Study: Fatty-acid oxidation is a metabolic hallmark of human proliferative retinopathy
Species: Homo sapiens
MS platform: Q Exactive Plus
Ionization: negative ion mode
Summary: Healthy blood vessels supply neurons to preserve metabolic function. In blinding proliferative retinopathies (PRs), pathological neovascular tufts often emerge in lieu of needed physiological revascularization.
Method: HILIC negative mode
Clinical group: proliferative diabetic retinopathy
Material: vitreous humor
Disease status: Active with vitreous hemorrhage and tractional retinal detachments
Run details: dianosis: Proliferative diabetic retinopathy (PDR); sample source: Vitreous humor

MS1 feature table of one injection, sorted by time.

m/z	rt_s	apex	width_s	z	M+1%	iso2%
334.144	291	2.3e5	13	-	-	-
291.007	291	1.8e5	7	-	-	-
175.053	291	1.8e5	22	-	-	-
495.304	291	1.7e5	14	-	-	-
214.079	291	1.7e5	2	-	-	-
276.943	291	1.4e5	3	-	-	-
449.292	291	7.3e5	9	-	-	-
434.300	291	5.5e5	13	-	-	-
220.065	291	3.4e5	20	-	-	-
435.276	291	2.9e5	10	1	17	-
406.250	291	2.5e5	7	-	-	-
263.107	291	2.1e5	7	-	-	-
142.023	291	1.9e5	2	-	-	-
142.999	291	1.9e5	2	-	-	-
235.064	291	1.9e5	4	-	-	-
591.337	291	1.4e5	2	-	-	-
467.302	291	3.8e5	11	-	-	-
171.028	291	2.1e5	12	-	-	-
535.328	291	1.6e5	2	-	-	-
482.302	291	1.6e5	3	-	-	-
523.328	291	1.6e5	8	-	-	-
508.317	291	1.5e5	7	-	-	-
525.344	292	5.2e5	12	-	-	-
286.105	292	3.6e5	19	-	-	-
408.284	292	3.3e5	11	-	-	-
174.059	292	2.9e5	16	-	-	-
541.338	292	1.7e5	13	-	-	-
388.030	292	1.6e5	2	-	-	-
486.316	292	1.5e5	5	-	-	-
489.284	292	1.5e5	3	-	-	-
200.989	292	1.1e6	19	-	-	-
493.318	292	6.7e5	13	1	29	-
468.286	292	6.0e5	15	-	-	-
212.085	292	3.3e5	20	-	-	-
175.018	292	3.1e5	4	-	-	-
497.313	292	2.6e5	9	1	20	-
481.318	292	2.1e5	8	-	-	-
691.388	292	1.6e5	9	1	33	-
450.294	292	1.5e5	8	-	-	-
178.043	292	1.5e5	6	-	-	-
278.154	292	1.4e5	4	-	-	-
303.005	292	1.3e5	3	-	-	-
76.970	292	6.8e5	1	-	-	-
158.912	292	1.0e6	9	-	-	-
141.011	292	1.0e6	11	-	-	-
257.046	292	5.9e5	14	-	-	-
364.239	292	4.1e5	9	1	11	-
71.014	292	2.3e5	1	-	-	-
551.359	292	2.0e5	8	-	-	-
432.265	292	1.8e5	9	-	-	-
553.338	292	1.6e5	10	-	-	-
306.149	292	1.4e5	6	-	-	-
160.912	293	1.0e6	8	-	-	-
459.313	293	3.6e5	14	1	31	-
391.238	293	2.1e5	6	-	-	-
235.112	293	1.9e5	6	-	-	-
461.291	293	1.9e5	7	-	-	-
617.350	293	1.7e5	5	-	-	-
442.271	293	1.5e5	2	-	-	-
526.346	293	1.5e5	7	-	-	-
416.270	293	4.1e5	17	-	-	-
215.074	293	3.0e5	162	-	-	-
469.029	293	2.8e5	9	-	-	-
554.372	293	2.7e5	13	1	39	-
390.255	293	6.0e5	13	-	-	-
291.102	293	2.6e5	16	-	-	-
207.059	293	1.6e5	6	-	-	-
289.073	293	1.5e5	7	-	-	-
418.249	293	1.4e5	4	-	-	-
177.029	294	7.3e5	13	-	-	-
476.339	294	2.5e5	8	-	-	-
190.036	294	3.5e5	10	-	-	-
102.020	294	1.9e5	6	-	-	-
257.028	294	1.9e5	5	-	-	-
116.037	294	1.6e5	13	-	-	-
347.212	294	1.4e5	2	-	-	-
211.010	295	2.9e5	17	-	-	-
141.003	295	1.3e5	6	-	-	-
323.093	295	3.3e5	6	-	-	-
71.014	295	3.2e5	4	-	-	-
233.046	295	2.0e5	7	-	-	-
113.022	296	1.4e6	4	-	-	-
304.170	296	1.5e5	8	-	-	-
129.019	296	5.9e5	6	-	-	-
142.998	296	1.8e5	3	-	-	-
272.089	296	1.7e5	16	-	-	-
519.333	296	1.4e5	9	-	-	-
201.989	296	1.4e5	4	-	-	-
208.073	296	1.4e6	22	-	-	-
119.017	296	1.2e6	4	-	-	-
476.291	296	1.6e5	13	-	-	-
535.328	296	1.5e5	2	-	-	-
278.154	296	1.3e5	2	-	-	-
141.012	296	8.2e5	2	-	-	-
194.053	296	5.5e5	21	-	-	-
212.064	296	3.6e5	21	-	-	-
581.371	296	2.2e5	5	1	23	-
116.007	296	1.9e5	9	-	-	-
132.012	296	1.4e5	2	-	-	-
141.003	296	1.4e5	3	-	-	-
208.069	297	8.0e5	23	-	-	-
255.233	297	3.8e5	151	-	-	-
174.017	297	3.6e5	14	-	-	-
494.302	297	7.7e5	17	-	-	-
209.066	297	7.7e5	26	-	-	-
299.063	297	2.6e5	13	-	-	-
169.012	297	1.4e5	3	-	-	-
76.970	297	9.1e5	5	-	-	-
141.011	297	8.0e5	9	-	-	-
225.080	297	5.1e5	22	-	-	-
635.360	297	2.0e5	11	-	-	-
286.050	297	1.4e5	2	-	-	-
261.127	297	1.3e5	5	-	-	-
143.024	298	1.3e5	3	-	-	-
141.029	298	1.5e5	10	-	-	-
113.022	298	1.4e6	3	-	-	-
119.017	298	1.2e6	2	1	4	-
211.065	298	8.0e5	22	-	-	-
142.999	298	2.7e5	4	-	-	-
309.083	298	1.6e5	10	-	-	-
108.996	298	1.6e6	3	-	-	-
383.120	298	2.1e5	10	-	-	-
178.043	298	1.5e5	7	-	-	-
286.046	298	1.4e5	2	-	-	-
119.017	299	1.2e6	4	1	4	-
209.073	299	2.1e5	21	-	-	-
481.318	299	1.4e5	1	-	-	-
76.970	299	9.7e5	2	-	-	-
351.094	299	3.4e5	20	1	13	-
71.014	300	2.7e5	2	-	-	-
175.051	300	4.0e5	23	-	-	-
212.086	300	3.3e5	11	-	-	-
115.004	300	1.1e6	3	-	-	-
129.056	300	1.0e6	7	-	-	-
177.047	300	4.5e5	24	-	-	-
179.056	300	1.6e5	10	-	-	-
212.089	300	1.4e5	5	-	-	-
175.037	300	3.6e5	6	-	-	-
212.065	300	3.5e5	13	-	-	-
285.047	301	1.6e6	28	-	-	-
488.287	302	1.5e5	9	-	-	-
108.996	302	1.4e6	2	-	-	-
168.963	302	8.1e5	33	-	-	-
196.994	302	7.1e5	28	-	-	-
175.035	302	3.4e5	7	-	-	-
539.323	302	3.2e5	14	-	-	-
365.110	302	2.1e5	5	-	-	-
202.054	302	2.0e5	8	-	-	-
187.973	302	8.4e5	26	-	-	-
115.040	302	7.0e5	50	-	-	-
131.035	302	1.5e5	3	-	-	-
129.056	303	1.2e6	4	-	-	-
76.970	303	1.0e6	3	-	-	-
271.031	303	1.4e5	6	-	-	-
103.004	303	2.5e5	4	-	-	-
119.017	303	1.1e6	1	-	-	-
113.022	303	1.2e6	6	-	-	-
214.079	303	1.9e5	6	-	-	-
108.996	304	1.4e6	2	-	-	-
129.019	304	8.0e5	3	-	-	-
76.970	305	1.1e6	1	-	-	-
71.014	305	3.9e5	5	-	-	-
212.085	305	2.9e5	8	-	-	-
155.947	305	3.7e5	53	1	9	-
246.940	305	3.1e5	136	-	-	-
85.029	305	2.0e5	11	-	-	-
129.019	305	9.8e5	2	1	8	-
246.995	306	2.0e5	13	-	-	-
299.081	306	6.9e5	15	-	-	-
135.030	306	6.4e5	45	-	-	-
71.014	306	4.4e5	1	-	-	-
103.004	306	3.0e5	52	-	-	-
115.004	306	2.8e5	3	-	-	-
254.020	306	1.4e5	6	-	-	-
165.040	306	4.3e5	33	-	-	-
88.012	306	1.9e5	7	-	-	-
83.036	306	1.5e5	9	-	-	-
173.958	307	1.6e6	25	-	-	-
145.014	307	7.9e5	17	-	-	-
313.096	307	1.5e5	13	-	-	-
119.017	307	8.7e5	4	1	5	-
247.041	307	4.5e5	37	-	-	-
142.999	307	1.6e6	4	-	-	-
101.024	307	1.2e6	3	-	-	-
129.019	307	1.1e6	3	-	-	-
119.035	307	3.4e5	14	-	-	-
173.017	307	1.4e5	6	-	-	-
330.998	307	1.3e5	8	-	-	-
141.012	308	6.0e5	7	-	-	-
194.979	308	1.6e5	6	-	-	-
129.056	308	1.1e6	8	-	-	-
175.037	308	2.0e5	7	-	-	-
161.046	308	1.3e5	1	-	-	-
124.988	308	1.3e5	7	-	-	-
76.970	308	1.2e6	5	-	-	-
117.019	308	1.5e5	5	-	-	-
249.038	309	1.9e5	27	-	-	-
115.004	309	1.7e5	2	-	-	-
71.014	309	4.8e5	4	-	-	-
212.085	309	3.2e5	10	-	-	-
